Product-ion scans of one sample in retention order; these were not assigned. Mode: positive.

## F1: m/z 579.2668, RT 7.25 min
strong (>30%): 164.9196
medium (5-30%): 142.9367 165.9193 166.9160 182.9289 210.9260 216.9200 248.8795 271.0440 276.8627 283.9793 296.8584 298.3573 315.1921 331.9593 355.8250 395.9826 399.8287 406.1479 410.8693 414.8373 439.8440 495.0010 540.9813 542.4291 543.3117 549.2808 577.3754

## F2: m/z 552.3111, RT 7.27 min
strong (>30%): 142.9382 550.6268
medium (5-30%): 144.9407 160.9494 511.2790 512.2896
weak (<5%): 81.0708 123.1205 133.0269 216.9297 250.9481 299.3606 311.2978 359.1371 364.8759 367.1035 402.0108 425.2218 433.2214 463.6986 500.8710 511.3407 520.7566 546.4816 547.5161 550.5182 550.7153 552.3109

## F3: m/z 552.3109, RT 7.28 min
strong (>30%): 142.9390 550.6275
medium (5-30%): 80.9493 144.9421 511.2739 530.2920 548.3699
weak (<5%): 123.0410 142.9930 160.9489 244.8459 247.9465 317.0793 324.8064 371.9827 419.0489 419.8726 429.0716 436.0052 480.9084 495.7825 499.9724 509.6045 512.2827 514.8602 550.0897 550.1346 550.4426

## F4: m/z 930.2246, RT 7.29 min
strong (>30%): 930.2306
medium (5-30%): 222.9117 226.0673 240.9883 247.0906 284.0464 299.0540 373.1021 375.0910 388.8920 408.1761 446.1254 447.1191 486.9410 490.8795 494.3174 521.6874 527.8096 551.0637 647.0030 659.2493 668.7399 815.8736 816.8042 865.0825 926.7202 926.8010 927.7822

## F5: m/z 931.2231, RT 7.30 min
strong (>30%): 929.2217 931.2109
medium (5-30%): 171.0740 197.9282 222.8736 226.9514 244.8434 257.1009 270.3202 293.0186 332.8946 352.7972 371.1037 429.8537 431.7812 436.8326 445.1434 448.1182 473.7832 494.7097 508.8863 515.0712 599.9998 629.4287 655.8118 758.2435 761.6024 798.5485

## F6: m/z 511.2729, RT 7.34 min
strong (>30%): 142.9401
medium (5-30%): 80.9502 82.9458 109.1018 160.9501 184.8906 196.8678 216.9216 226.9559 242.8441 248.8826 256.8177 273.9699 274.2712 292.8468 308.9651 343.9607 381.2823 382.2941 404.9731 443.9164 475.2926 508.3382 509.1783
weak (<5%): 81.0729 238.9780 485.7774

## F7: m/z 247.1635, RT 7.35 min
strong (>30%): 124.0882
medium (5-30%): 125.0902 165.1142 189.1129 206.1383 247.1670
weak (<5%): 76.0312 108.8516 120.9729 149.0942 151.1143 162.9978 166.1161 177.1485 179.0467 206.1023

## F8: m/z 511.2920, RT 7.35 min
strong (>30%): 142.9396
medium (5-30%): 90.9796 109.1025 130.1652 144.9395 160.8913 216.9273 218.9207 226.2178 309.1607 322.9699 442.1438
weak (<5%): 80.9520 154.9884 175.0401 196.8645 206.8895 208.9001 239.8847 264.8539 270.9832 274.8840 286.8384 354.1446 374.8871 383.9430 475.1316 508.2585

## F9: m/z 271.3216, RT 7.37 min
strong (>30%): 186.2202 186.9642 249.2543 253.9621 254.2442

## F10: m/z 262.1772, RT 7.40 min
strong (>30%): 80.9511 124.0861 126.8845 206.8960

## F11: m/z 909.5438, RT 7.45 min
strong (>30%): 283.0163 907.5226 909.5431
medium (5-30%): 111.1168 158.9606 171.1154 203.0512 226.9508 265.0060 270.9634 282.8963 284.0093 286.9882 341.3179 362.9247 363.8943 372.8798 430.9112 439.8037 627.5335 630.8331 640.7299 649.5146 667.4837 702.8592 768.5573 774.8217 905.5322

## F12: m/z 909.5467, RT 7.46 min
strong (>30%): 283.0178 909.5425
medium (5-30%): 158.9654 203.0532 216.9230 226.9507 265.0080 284.0222 286.9909 341.3021 362.9332 498.9082 627.5379 628.5419 629.5349 634.8727 649.5291 650.5176 702.8689 905.5195 907.5260
weak (<5%): 150.0826 151.1476 336.9346 395.3079 582.8770 608.8660 636.8626

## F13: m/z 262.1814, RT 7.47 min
strong (>30%): 262.1786
medium (5-30%): 121.0663 150.0547 174.0691 175.1136 179.1075 190.1004 204.1058 220.1701 245.1575
weak (<5%): 181.0088

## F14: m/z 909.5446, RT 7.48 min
strong (>30%): 226.9511 283.0200 286.9895 909.5430
medium (5-30%): 203.0526 239.2741 265.0023 284.0260 294.9424 301.0266 317.9024 341.3034 362.9232 363.9266 430.9086 439.2130 463.2236 498.8968 627.5378 628.5410 649.5286 702.8570 770.8631 813.6263 907.5269
weak (<5%): 204.1858 282.9769 309.9881

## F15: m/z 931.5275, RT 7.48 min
strong (>30%): 286.9901 931.5244
medium (5-30%): 226.9531 287.9926 305.0027 485.2035
weak (<5%): 124.9379 216.9278 223.9855 288.9924 294.9411 315.9037 320.8612 329.2448 362.9297 376.8107 388.8441 400.9229 406.9185 410.2610 420.8763 443.8455 465.2369 529.8359 605.2907 625.2635 627.3000 648.2609

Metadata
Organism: Homo sapiens
MS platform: maXis
Dataset: DrugMetabolism
